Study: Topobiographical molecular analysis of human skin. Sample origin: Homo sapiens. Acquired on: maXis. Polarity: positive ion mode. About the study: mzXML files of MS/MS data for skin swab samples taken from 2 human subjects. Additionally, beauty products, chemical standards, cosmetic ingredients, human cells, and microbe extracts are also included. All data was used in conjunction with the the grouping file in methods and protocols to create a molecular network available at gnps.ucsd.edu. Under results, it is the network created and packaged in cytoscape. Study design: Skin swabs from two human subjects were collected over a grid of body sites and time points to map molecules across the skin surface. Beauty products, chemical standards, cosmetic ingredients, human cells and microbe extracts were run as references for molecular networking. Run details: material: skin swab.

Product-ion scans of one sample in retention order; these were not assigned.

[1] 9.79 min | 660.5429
[
658.4799: 11.1
657.5037: 10.2
645.5580: 12.5
578.5167: 11.6
577.5188: 9.7
577.4728: 14.8
575.4678: 13.0
480.8817: 10.6
396.3581: 9.7
395.1992: 9.7
387.1971: 9.7
385.2942: 11.1
325.2644: 9.7
322.9563: 10.2
315.2284: 10.6
286.2677: 9.7
283.2610: 38.9
282.3001: 10.2
282.2462: 21.3
281.2433: 100.0
269.7216: 10.6
269.2454: 19.0
267.1450: 11.1
257.2492: 15.7
255.2303: 16.7
245.2184: 11.1
239.1942: 10.6
233.1811: 12.0
227.1967: 23.6
171.1310: 11.1
169.1601: 10.6
133.0911: 10.2
119.0833: 9.7
101.0598: 13.0
93.0659: 9.7
91.0496: 11.1
]

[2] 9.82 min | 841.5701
[
839.7165: 8.3
839.6344: 96.4
839.4630: 10.8
839.1355: 100.0
838.6313: 98.0
838.1479: 6.1
836.8878: 6.4
830.1212: 8.3
829.9772: 6.1
786.3702: 6.9
661.4580: 6.1
600.4586: 6.4
553.7900: 6.1
529.0144: 6.6
498.8955: 9.1
465.3477: 9.4
420.9759: 6.6
405.3201: 6.6
368.7830: 6.1
365.1268: 8.6
301.9016: 6.1
291.2231: 11.6
268.9510: 6.4
254.1807: 6.1
247.2020: 6.1
243.9493: 6.4
234.1714: 6.1
233.1778: 9.4
231.1900: 11.1
226.9445: 12.2
214.1494: 8.6
213.1469: 6.4
182.8732: 6.6
175.1594: 7.5
173.1517: 15.5
117.0903: 9.4
]

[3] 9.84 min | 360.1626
[
164.0777: 20.4
163.0739: 100.0
158.9615: 3.5
105.0321: 31.1
]

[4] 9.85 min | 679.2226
[
676.5970: 5.8
663.4495: 3.7
655.4976: 4.1
607.0743: 4.1
538.4405: 3.9
435.2009: 3.6
408.2813: 4.3
405.3180: 3.7
384.1437: 3.6
369.7809: 3.7
367.1395: 7.1
366.1386: 30.5
365.7888: 4.5
365.7622: 3.6
365.1334: 100.0
363.0903: 3.9
338.9269: 3.6
338.1102: 9.0
337.1039: 62.4
333.1467: 4.5
317.1091: 3.6
313.2512: 3.6
291.2169: 3.7
281.2420: 3.9
270.2198: 5.1
265.1696: 5.1
260.2522: 4.9
243.1679: 5.1
240.0035: 8.6
236.8874: 4.1
233.1672: 3.9
232.1833: 5.2
231.1937: 4.7
174.1531: 3.6
141.1129: 7.5
113.0901: 3.7
]

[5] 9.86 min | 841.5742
[
839.6330: 63.6
839.1348: 100.0
839.0739: 9.1
838.7887: 8.4
838.6315: 80.4
838.1034: 8.4
838.0574: 8.7
837.9423: 8.4
831.1276: 8.0
729.0229: 7.6
603.1813: 9.1
524.3705: 8.4
454.3067: 8.4
450.3827: 8.0
427.3151: 9.1
376.8605: 7.6
369.2573: 9.1
365.1339: 12.7
338.1052: 15.3
337.1025: 16.7
289.2497: 9.1
287.9588: 8.7
260.8844: 7.6
241.2063: 8.4
233.1710: 15.3
232.1928: 10.2
231.1902: 15.3
231.1514: 8.4
175.1282: 8.7
174.1548: 8.0
173.1519: 16.0
158.9573: 8.0
157.1153: 8.0
117.0936: 7.6
115.1098: 18.9
95.0868: 7.6
]

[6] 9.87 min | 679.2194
[
676.6606: 3.3
676.6030: 6.8
551.3374: 3.3
441.3276: 3.7
406.8445: 3.5
405.8385: 4.5
387.8584: 4.0
387.2713: 3.2
369.1503: 3.3
367.1425: 4.5
366.1365: 31.6
365.1341: 100.0
365.0895: 3.3
338.1078: 10.8
337.1023: 45.5
321.2649: 3.7
320.2287: 3.2
299.7641: 3.2
289.2306: 4.0
276.8965: 3.2
269.8685: 3.7
269.7162: 9.4
261.1075: 4.9
243.1710: 3.3
234.0836: 3.2
233.1679: 5.2
231.1953: 4.0
214.1514: 3.8
201.0629: 4.8
185.1254: 3.8
175.1282: 3.7
168.1402: 3.2
141.1113: 6.4
134.9970: 5.9
132.9902: 3.2
101.0957: 4.3
]

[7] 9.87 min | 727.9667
[
726.0297: 52.8
725.5307: 87.6
725.0294: 100.0
724.5567: 5.1
724.0526: 4.4
723.5500: 5.3
716.5150: 4.2
543.3845: 3.3
371.2405: 3.5
337.1017: 4.1
243.1725: 5.6
231.1974: 4.4
174.1534: 3.1
173.1513: 13.4
115.1101: 6.3
]

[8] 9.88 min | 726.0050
[
724.5038: 5.4
724.0573: 22.8
723.5549: 57.1
723.0524: 100.0
722.5498: 78.0
716.5080: 4.8
715.0256: 4.9
714.5392: 7.3
603.4098: 4.2
503.3516: 3.1
445.3181: 3.1
407.3017: 3.5
387.2646: 5.4
381.1082: 4.6
371.2438: 4.2
349.2477: 3.1
337.1039: 3.8
313.1976: 4.8
298.7333: 4.0
231.1949: 5.8
214.1525: 3.7
175.1304: 5.8
174.1517: 3.3
173.1521: 23.6
115.1102: 9.0
]

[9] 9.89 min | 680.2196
[
636.3556: 4.2
617.8352: 3.2
593.8575: 3.4
515.4267: 3.6
458.9505: 3.2
415.3258: 4.2
368.0397: 4.4
367.1389: 12.0
366.1378: 21.8
365.1342: 100.0
338.1038: 11.7
337.1034: 40.3
336.9535: 3.2
336.7710: 3.9
309.2177: 3.4
301.2118: 4.7
298.7359: 3.6
272.1925: 3.7
245.9881: 3.2
233.0689: 3.2
203.1602: 3.4
203.1177: 3.7
178.9880: 3.4
175.1283: 3.6
170.8945: 3.6
165.0813: 4.4
132.9925: 3.6
129.9901: 4.1
123.1176: 4.6
105.0335: 3.7
]

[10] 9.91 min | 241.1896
[
239.2344: 58.1
239.1790: 83.9
234.9638: 100.0
223.2049: 71.0
218.9893: 64.5
213.9871: 87.1
203.9688: 67.7
201.9731: 61.3
198.2146: 83.9
196.9598: 64.5
179.9682: 80.7
179.0200: 93.6
173.0952: 77.4
164.0776: 54.9
157.1030: 77.4
156.8887: 67.7
140.9023: 77.4
133.0981: 80.7
124.1168: 64.5
123.1153: 80.7
121.0702: 74.2
109.1025: 83.9
105.0295: 71.0
]

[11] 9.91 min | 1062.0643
[
1022.1735: 4.7
1001.1601: 7.0
997.6843: 4.7
989.9437: 4.7
989.8187: 4.7
968.7276: 4.7
949.8050: 5.2
931.7123: 5.9
739.2207: 4.7
537.2330: 5.6
469.6736: 4.5
390.2195: 6.3
329.9902: 5.2
320.8341: 5.6
285.0649: 4.5
273.9405: 5.6
260.9810: 5.4
143.1207: 4.5
142.1162: 20.2
141.1121: 100.0
125.9486: 4.9
112.0852: 17.1
98.0684: 5.9
]

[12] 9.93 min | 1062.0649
[
988.7000: 6.2
937.2437: 5.1
920.6766: 5.4
852.1206: 6.8
849.8993: 5.7
830.1693: 5.1
809.1772: 6.5
794.0297: 7.0
783.4987: 5.4
746.3629: 5.9
497.2423: 5.7
460.4900: 6.2
447.2161: 5.1
440.2514: 5.1
412.0549: 5.7
340.8812: 5.9
337.1181: 5.9
325.1937: 6.8
317.1733: 5.1
315.0489: 5.1
298.8737: 5.1
246.1194: 5.7
227.1431: 5.4
194.0356: 5.9
142.1163: 11.1
141.1119: 100.0
113.0851: 5.7
112.0849: 35.1
]

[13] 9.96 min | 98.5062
[
91.5037: 23.6
90.0079: 23.6
89.5057: 100.0
]

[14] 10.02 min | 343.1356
[
340.4191: 6.6
337.1622: 6.0
321.9467: 8.3
304.0761: 5.7
303.0647: 5.7
299.9404: 6.0
297.0653: 5.4
291.1870: 5.7
277.0494: 5.7
275.9749: 5.7
274.1054: 5.7
172.1081: 7.1
165.0827: 7.1
164.0756: 17.9
163.0738: 100.0
156.1353: 5.4
139.9883: 7.4
137.1308: 6.6
106.0356: 6.3
105.0318: 46.1
]

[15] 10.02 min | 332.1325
[
309.8620: 4.6
295.2349: 3.1
292.9301: 3.1
286.8775: 3.1
284.8799: 3.3
232.8873: 3.2
225.9025: 3.1
209.1236: 3.2
150.0624: 8.0
149.0584: 100.0
129.8611: 3.2
113.9589: 3.1
106.0359: 11.0
105.0319: 37.4
]
